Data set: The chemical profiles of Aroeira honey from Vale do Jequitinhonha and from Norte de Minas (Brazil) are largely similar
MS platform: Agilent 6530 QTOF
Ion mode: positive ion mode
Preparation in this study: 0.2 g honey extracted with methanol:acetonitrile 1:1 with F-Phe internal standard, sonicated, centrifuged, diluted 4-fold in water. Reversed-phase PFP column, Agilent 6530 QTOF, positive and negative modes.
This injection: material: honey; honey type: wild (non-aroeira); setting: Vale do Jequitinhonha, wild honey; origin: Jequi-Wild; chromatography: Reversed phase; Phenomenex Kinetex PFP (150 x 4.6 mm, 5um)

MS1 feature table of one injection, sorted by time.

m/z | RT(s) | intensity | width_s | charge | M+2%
247.080 | 224 | 9.5e2 | 9 | - | -
476.138 | 225 | 1.7e3 | 17 | - | -
158.118 | 225 | 1.1e3 | 13 | - | -
345.060 | 225 | 2.8e3 | 15 | - | -
317.000 | 226 | 1.5e3 | 10 | - | -
234.149 | 226 | 1.3e3 | 16 | - | -
110.072 | 226 | 1.2e3 | 7 | - | -
146.080 | 226 | 1.1e3 | 7 | - | -
149.060 | 227 | 1.5e3 | 5 | - | -
130.990 | 227 | 1.2e3 | 5 | - | -
137.964 | 227 | 1.1e3 | 12 | - | -
414.271 | 227 | 2.6e3 | 59 | - | -
250.084 | 227 | 1.0e3 | 4 | - | -
218.141 | 228 | 1.6e3 | 6 | - | -
136.062 | 228 | 1.2e3 | 11 | - | -
280.104 | 228 | 1.1e3 | 12 | - | -
142.906 | 228 | 1.0e3 | 13 | - | -
109.101 | 228 | 1.0e3 | 19 | - | -
287.074 | 228 | 1.1e3 | 15 | - | -
207.031 | 228 | 1.1e3 | 6 | - | -
289.090 | 228 | 1.0e3 | 28 | - | -
330.054 | 228 | 9.7e2 | 4 | - | -
122.097 | 229 | 1.9e3 | 16 | - | -
276.143 | 229 | 1.3e3 | 10 | - | -
122.966 | 229 | 1.3e3 | 4 | - | -
330.154 | 229 | 1.6e3 | 7 | - | -
279.162 | 229 | 1.4e3 | 6 | - | -
141.959 | 229 | 1.2e3 | 19 | - | -
122.968 | 230 | 1.4e3 | 17 | - | -
140.986 | 230 | 1.3e3 | 6 | - | -
330.087 | 230 | 2.5e3 | 16 | - | -
241.028 | 230 | 1.5e3 | 19 | - | -
112.040 | 231 | 1.9e3 | 8 | - | -
186.969 | 231 | 1.2e3 | 5 | - | -
120.954 | 231 | 2.3e3 | 41 | - | -
152.071 | 231 | 1.8e3 | 8 | - | -
325.049 | 231 | 1.1e3 | 7 | - | -
151.029 | 231 | 1.1e3 | 3 | - | -
102.944 | 232 | 1.1e3 | 7 | - | -
382.148 | 232 | 1.2e3 | 26 | - | -
